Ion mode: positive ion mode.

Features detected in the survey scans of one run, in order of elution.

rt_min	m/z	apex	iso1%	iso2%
7.33	548.901	4.0e3	87	-
7.33	303.660	3.8e3	-	-
7.33	479.196	3.8e3	-	-
7.34	576.907	1.1e4	22	-
7.34	523.188	6.3e3	-	-
7.34	340.392	4.1e3	-	-
7.34	538.343	3.7e3	-	-
7.34	175.147	3.7e3	-	-
7.35	405.298	3.3e4	25	-
7.35	536.408	6.8e3	-	-
7.35	399.265	6.4e3	-	-
7.35	340.396	4.3e3	-	-
7.35	427.285	2.8e4	21	-
7.35	222.129	4.7e3	29	-
7.36	217.104	3.9e3	-	-
7.36	326.305	5.7e3	21	-
7.38	184.985	8.2e3	-	-
7.38	229.142	3.7e3	-	-
7.39	125.087	6.0e3	-	-
7.39	143.959	6.0e3	-	-
7.40	142.979	5.6e3	-	-
7.40	217.107	5.3e3	-	-
7.40	496.340	7.2e3	-	-
7.40	472.362	4.1e3	-	-
7.41	735.416	3.6e4	38	9
7.41	478.328	8.1e3	27	-
7.41	751.392	4.2e3	41	-
7.43	546.484	1.5e4	33	-
7.43	514.325	1.1e4	-	-
7.43	308.189	8.1e3	17	-
7.43	369.186	7.5e3	19	-
7.43	538.384	6.6e3	29	-
7.43	326.165	4.8e3	-	-
7.44	450.297	5.0e3	-	-
7.44	326.161	4.7e3	-	-
7.46	493.319	2.0e4	-	-
7.46	735.394	7.5e3	46	42
7.46	563.348	6.1e3	32	-
7.46	794.588	3.8e3	-	-
7.46	351.217	3.0e4	29	15
7.46	518.359	2.8e4	25	6
7.46	782.846	1.2e4	-	-
7.46	329.577	1.0e4	-	-
7.46	435.180	9.2e3	25	-
7.46	717.413	7.6e3	42	-
7.46	383.164	7.1e3	21	-
7.46	723.496	4.7e3	-	-
7.46	215.180	4.4e3	-	-
7.46	128.062	4.0e3	-	-
7.46	452.170	3.9e3	-	-
7.46	755.537	3.8e3	-	-
7.47	293.224	1.3e4	22	-
7.47	259.170	4.6e3	-	-
7.47	269.227	4.5e3	-	-
7.47	540.341	4.4e3	33	-
7.47	247.167	4.2e3	-	-
7.47	115.054	3.8e3	-	-
7.47	245.151	3.6e3	-	-
7.48	305.248	2.9e4	16	-
7.48	480.342	8.2e3	23	-
7.49	562.421	4.9e3	-	-
7.49	506.492	8.1e3	34	-
7.49	562.427	4.9e3	-	-
7.49	679.417	3.8e3	48	-
7.49	502.329	3.6e3	-	-
7.50	343.285	1.0e4	-	-
7.50	378.299	3.8e3	-	-
7.51	280.098	5.6e3	-	-
7.51	151.035	5.0e3	-	-
7.51	149.081	3.9e3	-	-
7.52	256.263	1.6e4	-	-
7.52	867.539	9.5e3	45	-
7.52	215.092	4.3e3	-	-
7.52	133.063	4.1e3	-	-
7.53	403.282	3.9e3	29	-
7.54	381.297	7.0e3	27	-
7.54	255.232	6.3e3	-	-
7.54	311.150	1.9e4	23	36
7.54	352.177	1.9e4	21	37
7.54	334.204	8.8e3	17	-
7.54	318.226	6.9e3	28	-
7.54	293.178	5.6e3	-	-
7.55	219.210	1.7e4	16	-
7.55	238.222	7.7e3	-	-
7.55	742.775	1.1e4	-	-
7.56	735.675	2.0e4	-	-
7.56	325.138	1.3e4	18	-
7.56	796.544	9.2e3	41	-
7.56	368.199	3.4e4	38	-
7.56	721.218	2.8e4	-	-
7.56	159.076	2.3e4	8	-
7.56	377.184	1.8e4	43	-
7.56	753.361	1.5e4	37	40
7.56	804.399	1.2e4	36	-
7.56	529.255	1.0e4	30	-
7.56	703.450	9.8e3	-	-
7.56	378.184	8.4e3	43	-
7.56	714.950	7.9e3	-	-
7.56	360.209	7.2e3	64	-
7.56	585.315	5.9e3	-	-
7.57	490.220	4.0e3	30	-
7.57	757.378	4.7e3	33	-
7.58	259.170	2.1e4	18	-
7.58	128.061	4.1e3	-	-
7.59	305.562	3.4e4	7	-
7.59	221.154	2.6e4	-	-
7.59	733.381	2.3e4	43	-
7.59	327.216	2.0e4	29	-
7.59	235.169	1.5e4	18	-
7.59	510.451	1.1e4	30	-
7.59	687.385	1.0e4	44	41
7.59	678.505	9.0e3	38	-
7.59	717.682	8.7e3	-	-
7.59	359.165	7.5e3	-	-
7.59	583.325	6.8e3	32	-
7.59	812.608	6.1e3	-	-
7.59	245.227	4.8e3	-	-
7.59	203.178	4.1e3	-	-
7.59	592.467	3.6e3	37	-
7.59	270.279	2.3e4	-	-
7.59	669.415	1.4e4	38	9
7.59	411.180	7.8e3	24	-
7.59	207.137	7.5e3	-	-
7.59	769.581	5.4e3	-	-
7.59	365.161	4.8e3	-	-
7.60	794.596	5.7e3	-	-
7.60	733.553	4.6e3	-	-
7.60	480.343	1.3e4	24	-
7.60	623.315	8.3e3	28	-
7.60	271.279	4.2e3	-	-
7.60	565.312	3.8e3	-	-
7.61	633.520	3.9e3	45	-
7.62	282.277	2.2e4	-	-
7.62	425.287	6.0e3	24	-
7.62	283.285	3.8e3	-	-
7.62	740.482	3.9e3	-	-
7.64	125.084	6.1e3	-	-
7.65	149.081	3.6e3	-	-
7.65	229.142	4.4e3	-	-
7.65	217.104	4.1e3	-	-
7.66	387.182	3.4e4	21	32
7.66	369.208	2.6e4	20	-
7.66	353.231	4.8e3	-	-
7.67	375.227	3.2e4	-	-
7.67	437.194	6.5e3	-	-
7.67	443.215	5.0e3	-	-
7.68	760.863	2.7e4	6	-
7.68	506.360	5.1e3	29	-
7.68	689.401	4.1e3	43	34
7.68	625.522	4.0e3	47	-
7.68	732.550	2.4e4	-	-
7.68	746.596	1.5e4	37	-
7.68	627.532	8.5e3	43	-
7.68	804.839	6.3e3	-	-
7.68	744.573	6.1e3	-	-
7.68	303.217	6.0e3	-	-
7.68	750.535	5.9e3	39	-
7.68	338.344	5.0e3	-	-
7.68	818.595	4.7e3	-	-
7.68	407.259	4.3e3	-	-
7.68	772.610	4.0e3	-	-
7.68	437.301	3.8e3	-	-
7.68	575.503	3.8e3	-	-
7.69	319.195	3.6e4	16	-
7.69	281.247	3.6e4	-	-
7.69	783.074	2.9e4	6	-
7.69	723.493	2.7e4	-	-
7.69	790.555	2.6e4	35	-
7.69	835.662	2.1e4	41	16
7.69	724.512	1.6e4	-	-
7.69	118.065	1.6e4	-	-
7.69	816.580	1.5e4	34	-
7.69	820.518	1.4e4	40	43
7.69	666.482	1.3e4	35	19
7.69	344.242	1.0e4	33	17
7.69	175.147	9.9e3	-	-
7.69	343.286	9.8e3	50	-
7.69	605.548	9.5e3	38	-
7.69	189.164	9.5e3	-	-
7.69	577.519	8.7e3	39	-
7.69	813.682	8.6e3	39	18
7.69	161.132	8.4e3	-	-
7.69	764.542	8.4e3	28	-
7.69	844.525	8.3e3	33	103
7.69	360.220	8.3e3	-	-
7.69	770.496	7.8e3	-	-
7.69	824.554	7.8e3	-	-
7.69	376.319	7.8e3	-	-
7.69	740.529	7.7e3	-	-
7.69	193.158	7.2e3	-	-
7.69	808.867	7.2e3	-	-
7.69	838.567	7.0e3	32	34
7.69	341.160	6.7e3	-	-
7.69	774.542	6.5e3	-	-
7.69	207.174	6.3e3	-	-
7.69	147.117	6.0e3	-	-
7.69	163.148	5.9e3	-	-
7.69	133.101	5.9e3	-	-
7.69	221.227	5.7e3	-	-
7.69	495.247	5.4e3	-	-
7.69	780.831	5.1e3	-	-
7.69	599.501	4.9e3	56	-
7.69	625.517	4.5e3	41	-
7.69	259.242	4.5e3	-	-
7.69	135.116	4.3e3	-	-
7.69	601.516	4.2e3	35	-
7.69	709.373	4.2e3	36	-
7.69	407.253	4.2e3	-	-
7.69	481.266	4.0e3	-	-
7.69	465.238	4.0e3	-	-
7.69	543.480	3.9e3	47	-
7.69	858.589	3.7e3	-	-
7.69	812.557	2.7e4	35	-
7.69	700.488	2.5e4	35	-
7.69	725.830	2.0e4	-	-
7.69	546.485	1.9e4	40	-
7.69	794.590	1.5e4	-	-
7.69	741.532	1.5e4	-	-
7.69	802.535	1.4e4	-	-
7.69	361.234	1.3e4	-	-
7.69	335.163	1.2e4	21	-
7.69	742.545	1.1e4	37	-
7.69	639.386	1.1e4	35	45
7.69	707.375	1.1e4	-	-
7.69	896.534	1.0e4	46	25
7.69	872.537	1.0e4	31	28
7.69	796.582	1.0e4	-	-
7.69	814.566	9.4e3	-	-
7.69	876.569	9.1e3	44	31
7.69	603.534	8.9e3	37	-
7.69	848.536	8.4e3	26	-
7.69	792.584	7.2e3	-	-
7.69	149.131	6.5e3	-	-
7.69	745.476	6.5e3	-	-
7.69	749.518	6.0e3	-	-
7.69	614.454	5.7e3	33	-
7.69	179.143	5.6e3	-	-
7.69	469.228	5.3e3	-	-
7.69	828.840	5.2e3	-	-
7.69	616.465	4.9e3	27	-
7.69	793.551	4.7e3	-	-
7.69	721.471	4.4e3	-	-
7.69	165.126	4.1e3	-	-
7.69	889.521	3.6e3	56	-
7.70	325.212	2.5e4	16	-
7.70	766.573	2.4e4	25	-
7.70	413.267	1.3e4	24	-
7.70	340.164	1.1e4	-	-
7.70	393.200	8.2e3	17	-
7.70	406.263	4.8e3	-	-
7.70	447.248	4.7e3	-	-
7.70	722.504	4.3e3	-	-
7.70	795.511	4.3e3	-	-
7.70	772.529	3.6e3	-	-
7.70	913.525	3.6e3	53	-
7.71	301.075	8.4e3	-	-
7.71	283.261	4.3e3	-	-
7.72	247.241	1.2e4	22	-
7.72	441.251	7.6e3	-	-
7.72	379.279	7.1e3	-	-
7.72	265.253	3.5e4	17	-
7.72	247.244	1.1e4	-	-
7.72	494.317	7.7e3	-	-
7.72	429.297	7.1e3	25	-
7.73	407.317	7.8e3	25	-
7.73	125.087	5.2e3	-	-
7.73	363.265	4.5e3	42	-
7.73	415.235	1.4e4	21	-
7.73	649.468	3.9e3	43	-
7.74	353.265	1.1e4	-	-
7.74	239.237	4.1e3	-	-
7.74	185.115	5.5e3	-	-
7.74	350.258	4.2e3	37	-
7.78	229.142	4.4e3	-	-
7.78	427.306	5.9e3	-	-
7.79	510.354	2.3e4	23	-
7.79	210.128	5.1e3	-	-
7.79	229.139	4.5e3	-	-
7.80	574.385	9.5e3	29	-
7.80	584.472	4.4e3	25	-
7.80	338.339	4.3e3	-	-
7.81	552.401	2.3e4	25	-
7.81	331.262	5.3e3	-	-
7.82	375.225	5.7e3	-	-
7.82	577.915	5.1e3	27	-
7.82	441.252	2.9e4	23	-
7.82	283.261	1.2e4	-	-
7.82	554.419	7.5e3	61	-
7.82	425.275	7.2e3	37	-
7.82	362.240	5.2e3	-	-
7.82	481.206	4.5e3	25	36
7.83	376.272	2.2e4	45	-
7.83	385.260	7.6e3	44	-
7.83	538.343	7.2e3	-	-
7.83	362.236	5.8e3	-	-
7.83	227.627	5.2e3	-	-
7.83	713.444	5.1e3	-	-
7.83	104.107	4.8e3	-	-
7.83	368.283	4.7e3	66	-
7.83	415.212	3.8e3	-	-
7.83	558.352	1.8e4	28	-
7.84	626.394	5.2e3	23	-
7.84	512.502	1.3e4	32	-
7.84	766.561	4.9e3	-	-
7.84	501.376	3.8e3	-	-
7.85	141.984	3.2e4	-	-
7.85	578.416	2.0e4	22	-
7.85	90.507	2.8e4	-	-
7.85	363.182	2.0e4	20	37
7.85	413.262	9.2e3	-	-
7.85	766.544	5.3e3	-	-
7.86	351.226	7.1e3	17	-
7.86	600.401	6.9e3	34	-
7.86	484.473	4.8e3	-	-
7.86	457.352	3.9e3	32	-
7.87	194.154	1.4e4	14	-
7.87	371.099	9.6e3	32	23
7.87	355.070	7.8e3	31	-
7.88	559.131	1.2e4	46	33
7.88	387.306	6.4e3	23	-
7.88	143.959	7.6e3	-	-
7.88	165.990	7.3e3	-	-
7.89	91.505	1.1e4	-	-
7.89	229.142	5.2e3	-	-
7.89	140.996	1.1e4	-	-
7.89	199.188	7.1e3	-	-
7.90	99.513	8.8e3	-	-
7.90	812.553	9.7e3	37	-
7.90	733.556	4.4e3	-	-
7.90	383.276	3.9e3	-	-
7.91	142.988	4.9e3	-	-
7.91	111.020	4.8e3	-	-
7.92	98.961	1.2e4	-	-
7.92	100.957	5.0e3	-	-
7.92	100.510	3.8e3	-	-
7.93	186.981	5.5e3	-	-
7.93	413.321	1.3e4	-	-
7.93	217.107	5.6e3	-	-
7.93	882.491	5.6e3	-	-
7.93	229.139	5.3e3	-	-
7.93	471.331	3.6e3	-	-
7.94	867.540	1.9e4	39	-
7.94	489.361	7.6e3	-	-
7.95	184.986	1.4e4	9	-
7.95	724.519	7.9e3	-	-
7.96	472.362	5.7e3	35	-
7.96	533.387	1.2e4	-	-
7.96	229.142	5.6e3	-	-
7.97	677.548	6.4e3	-	-
7.97	893.555	3.7e3	-	-
7.98	488.357	3.1e4	-	-
7.98	538.332	1.2e4	-	-
7.98	428.334	6.2e3	-	-
8.01	393.211	7.0e3	-	-
8.01	132.054	3.8e3	-	-
8.01	333.279	2.3e4	21	-
8.01	184.073	1.7e4	-	-
8.01	389.198	1.3e4	21	37
8.01	377.241	1.3e4	18	-
8.01	433.270	9.2e3	26	-
8.01	496.369	6.2e3	-	-
8.01	236.070	4.4e3	-	-
8.02	734.566	1.8e4	-	-
8.02	748.525	1.2e4	-	-
8.02	564.339	6.3e3	-	-
8.03	229.139	6.4e3	-	-
8.03	591.381	4.9e3	35	-
8.04	706.591	1.3e4	-	-
8.04	445.336	4.0e3	-	-
8.05	560.409	4.9e3	-	-
8.06	400.304	4.0e3	-	-
8.06	735.582	5.7e3	-	-
8.07	540.535	1.3e4	35	-
8.07	641.136	4.1e3	-	-
8.08	236.070	4.4e3	-	-
8.08	770.499	6.6e3	-	-
8.08	564.437	6.4e3	29	-
8.08	461.266	3.9e3	25	-
8.09	713.439	4.1e3	-	-
8.09	395.219	2.6e4	19	35
8.09	473.264	1.6e4	-	-
8.09	915.541	7.2e3	47	19
8.09	586.415	5.3e3	-	-
8.10	339.288	7.3e3	25	-
8.10	835.602	8.3e3	-	-
8.11	731.525	4.3e3	-	-
8.12	546.391	2.1e4	28	-
8.14	405.261	2.3e4	-	-
8.14	339.182	1.2e4	16	32
8.14	413.264	1.1e4	23	-
8.14	568.373	1.0e4	32	-
8.14	876.568	6.9e3	-	-
8.14	537.339	3.6e4	25	5
8.14	449.287	3.4e4	22	-
8.14	808.873	2.3e4	3	-
8.14	625.391	1.9e4	31	-
8.14	898.551	1.6e4	38	16
8.14	495.245	1.5e4	21	-
8.14	771.496	1.4e4	45	16
8.14	835.662	1.3e4	-	-
